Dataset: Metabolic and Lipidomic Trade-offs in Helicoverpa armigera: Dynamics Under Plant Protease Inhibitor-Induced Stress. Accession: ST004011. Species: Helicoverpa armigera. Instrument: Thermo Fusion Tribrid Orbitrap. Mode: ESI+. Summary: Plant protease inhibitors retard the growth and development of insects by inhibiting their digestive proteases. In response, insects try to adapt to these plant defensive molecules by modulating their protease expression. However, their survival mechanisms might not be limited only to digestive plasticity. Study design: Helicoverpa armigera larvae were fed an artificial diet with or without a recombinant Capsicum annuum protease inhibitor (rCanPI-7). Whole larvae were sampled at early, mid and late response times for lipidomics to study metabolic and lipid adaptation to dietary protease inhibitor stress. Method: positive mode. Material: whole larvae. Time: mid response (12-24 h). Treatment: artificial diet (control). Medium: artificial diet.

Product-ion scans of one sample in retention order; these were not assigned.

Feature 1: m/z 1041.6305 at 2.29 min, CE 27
{542.318, 4%}
{522.342, 5%}
{521.340, 9%}
{520.336, 6%}
{483.245, 4%}
{186.076, 5%}
{185.076, 17%}
{184.072, 100%}
{146.981, 2%}
{86.096, 3%}

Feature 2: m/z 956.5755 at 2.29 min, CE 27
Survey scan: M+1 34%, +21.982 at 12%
{479.292, 1%}
{478.289, 1%}
{338.275, 79%}
{337.271, 100%}

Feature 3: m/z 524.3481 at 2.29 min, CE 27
{352.282, 3%}
{339.287, 100%}
{265.251, 3%}
{188.081, 4%}
{187.080, 13%}
{186.076, 34%}
{185.076, 22%}
{184.072, 33%}
{121.100, 2%}
{95.085, 3%}

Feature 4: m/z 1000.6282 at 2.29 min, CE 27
{523.344, 4%}
{522.343, 6%}
{521.340, 7%}
{520.335, 3%}
{338.276, 3%}
{337.272, 4%}
{186.076, 14%}
{185.076, 24%}
{184.072, 100%}
{86.096, 3%}

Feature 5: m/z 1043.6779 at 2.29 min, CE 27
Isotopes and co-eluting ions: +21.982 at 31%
{523.346, 3%}
{522.343, 5%}
{521.339, 4%}
{520.337, 5%}
{483.246, 2%}
{187.080, 2%}
{186.076, 12%}
{185.076, 18%}
{184.072, 100%}
{86.096, 3%}

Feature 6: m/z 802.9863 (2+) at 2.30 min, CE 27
{544.324, 10%}
{543.321, 61%}
{542.318, 100%}
{485.251, 6%}
{484.248, 40%}
{483.245, 83%}
{337.271, 11%}
{173.502, 13%}
{146.981, 47%}
{86.096, 10%}

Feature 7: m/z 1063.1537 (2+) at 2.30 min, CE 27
{544.325, 8%}
{543.321, 97%}
{542.318, 100%}
{485.251, 3%}
{484.248, 42%}
{483.245, 54%}
{359.253, 2%}
{337.271, 4%}
{146.981, 17%}
{86.096, 7%}

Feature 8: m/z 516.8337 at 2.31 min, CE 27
{474.200, 37%}
{473.195, 100%}
{457.229, 32%}
{456.188, 22%}
{455.184, 73%}
{396.673, 15%}
{337.273, 19%}
{179.981, 63%}
{146.981, 15%}
{104.106, 32%}

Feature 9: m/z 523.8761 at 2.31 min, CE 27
{505.335, 3%}
{339.287, 37%}
{187.080, 15%}
{186.076, 66%}
{185.076, 53%}
{184.072, 100%}
{124.999, 2%}
{104.106, 1%}
{87.099, 2%}
{86.096, 4%}

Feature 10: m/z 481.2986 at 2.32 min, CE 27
{340.280, 100%}
{339.278, 27%}
{338.275, 64%}
{337.271, 7%}
{309.296, 57%}
{308.293, 8%}
{109.100, 2%}
{96.089, 3%}
{95.085, 4%}
{81.070, 5%}

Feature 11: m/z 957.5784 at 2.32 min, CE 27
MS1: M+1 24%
{746.541, 1%}
{339.278, 42%}
{338.275, 95%}
{337.271, 100%}
{307.280, 1%}
{123.116, 1%}
{109.100, 1%}
{95.085, 1%}

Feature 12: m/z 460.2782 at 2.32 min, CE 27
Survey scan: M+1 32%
{405.161, 75%}
{405.052, 67%}
{309.199, 68%}
{277.704, 69%}
{233.294, 66%}
{155.010, 100%}
{154.969, 58%}
{138.025, 61%}

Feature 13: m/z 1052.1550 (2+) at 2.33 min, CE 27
{543.322, 33%}
{542.318, 95%}
{520.336, 24%}
{484.247, 18%}
{483.245, 57%}
{198.088, 17%}
{184.072, 100%}
{173.504, 15%}
{146.981, 26%}
{104.106, 37%}

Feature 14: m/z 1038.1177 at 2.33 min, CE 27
{520.336, 7%}
{518.322, 7%}
{501.222, 3%}
{500.310, 4%}
{483.245, 3%}
{407.426, 3%}
{184.072, 100%}
{124.999, 3%}
{104.106, 15%}
{86.096, 5%}

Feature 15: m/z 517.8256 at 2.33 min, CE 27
{500.311, 5%}
{474.200, 2%}
{473.195, 3%}
{456.187, 1%}
{455.184, 2%}
{337.272, 2%}
{184.072, 100%}
{179.981, 2%}
{104.106, 23%}
{86.096, 2%}

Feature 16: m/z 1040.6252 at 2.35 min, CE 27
{521.340, 9%}
{520.336, 9%}
{503.329, 2%}
{502.326, 2%}
{483.245, 1%}
{185.075, 10%}
{184.072, 100%}
{124.999, 1%}
{104.106, 1%}
{86.096, 2%}

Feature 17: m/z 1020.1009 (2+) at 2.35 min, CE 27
{543.321, 11%}
{542.318, 100%}
{520.336, 2%}
{484.248, 4%}
{483.245, 48%}
{359.253, 2%}
{337.271, 2%}
{184.072, 8%}
{146.981, 8%}
{86.096, 3%}

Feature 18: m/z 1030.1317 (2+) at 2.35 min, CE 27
{543.321, 15%}
{542.318, 73%}
{521.339, 6%}
{520.336, 33%}
{484.249, 8%}
{483.245, 35%}
{185.076, 4%}
{184.072, 100%}
{146.981, 8%}
{104.106, 9%}

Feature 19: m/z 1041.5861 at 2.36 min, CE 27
{542.318, 6%}
{522.342, 5%}
{521.340, 9%}
{520.336, 6%}
{483.245, 6%}
{186.076, 5%}
{185.076, 17%}
{184.072, 100%}
{146.981, 3%}
{86.096, 3%}

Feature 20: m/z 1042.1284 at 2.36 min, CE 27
{542.319, 2%}
{522.343, 6%}
{521.340, 9%}
{520.336, 5%}
{503.330, 2%}
{483.245, 3%}
{186.076, 6%}
{185.076, 18%}
{184.072, 100%}
{86.096, 2%}

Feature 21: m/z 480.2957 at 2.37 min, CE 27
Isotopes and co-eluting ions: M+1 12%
{339.278, 100%}
{338.275, 21%}
{337.271, 26%}
{308.293, 36%}
{109.101, 2%}
{97.101, 2%}
{96.088, 1%}
{95.085, 4%}
{83.085, 2%}
{81.069, 3%}

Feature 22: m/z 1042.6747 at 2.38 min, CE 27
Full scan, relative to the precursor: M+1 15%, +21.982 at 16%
{542.318, 6%}
{522.342, 7%}
{521.339, 8%}
{520.337, 5%}
{484.248, 6%}
{483.245, 8%}
{186.076, 12%}
{185.076, 25%}
{184.072, 100%}
{146.981, 5%}

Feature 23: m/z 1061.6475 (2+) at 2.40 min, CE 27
{1061.647, 3%}
{543.322, 1%}
{542.318, 100%}
{483.245, 50%}
{359.253, 2%}
{337.271, 3%}
{173.497, 1%}
{146.981, 9%}
{104.106, 3%}
{86.096, 4%}

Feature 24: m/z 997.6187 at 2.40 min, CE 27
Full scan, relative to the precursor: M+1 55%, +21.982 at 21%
{520.336, 16%}
{502.326, 4%}
{184.072, 100%}
{124.999, 1%}
{104.106, 2%}
{86.096, 2%}

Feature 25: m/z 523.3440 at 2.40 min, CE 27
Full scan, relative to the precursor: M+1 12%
{523.345, 4%}
{505.335, 4%}
{338.275, 3%}
{187.080, 14%}
{186.076, 62%}
{185.076, 53%}
{184.072, 100%}
{105.110, 2%}
{104.106, 4%}
{86.096, 3%}

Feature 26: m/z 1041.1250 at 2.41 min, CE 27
{542.318, 2%}
{521.340, 10%}
{520.336, 11%}
{503.329, 2%}
{502.326, 2%}
{483.245, 2%}
{185.075, 11%}
{184.072, 100%}
{104.106, 4%}
{86.096, 2%}

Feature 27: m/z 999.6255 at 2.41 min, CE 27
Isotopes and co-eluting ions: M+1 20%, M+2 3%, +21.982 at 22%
{522.342, 6%}
{522.253, 7%}
{521.339, 9%}
{520.336, 6%}
{503.328, 2%}
{337.271, 3%}
{186.076, 7%}
{185.076, 18%}
{184.072, 100%}
{104.106, 3%}

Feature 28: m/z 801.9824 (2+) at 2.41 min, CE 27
{543.321, 11%}
{542.318, 100%}
{484.248, 8%}
{483.245, 87%}
{431.285, 3%}
{359.253, 6%}
{337.271, 11%}
{146.981, 27%}
{104.106, 8%}
{86.096, 8%}

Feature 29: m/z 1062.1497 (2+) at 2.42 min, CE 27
{543.321, 9%}
{542.318, 100%}
{534.352, 2%}
{484.248, 3%}
{483.245, 46%}
{359.253, 2%}
{337.271, 2%}
{146.981, 8%}
{104.106, 5%}
{86.096, 3%}

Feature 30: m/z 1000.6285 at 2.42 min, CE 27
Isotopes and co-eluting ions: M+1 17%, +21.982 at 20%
{523.345, 5%}
{523.256, 6%}
{522.341, 7%}
{522.253, 6%}
{521.339, 9%}
{520.339, 6%}
{337.271, 7%}
{186.076, 15%}
{185.076, 25%}
{184.072, 100%}
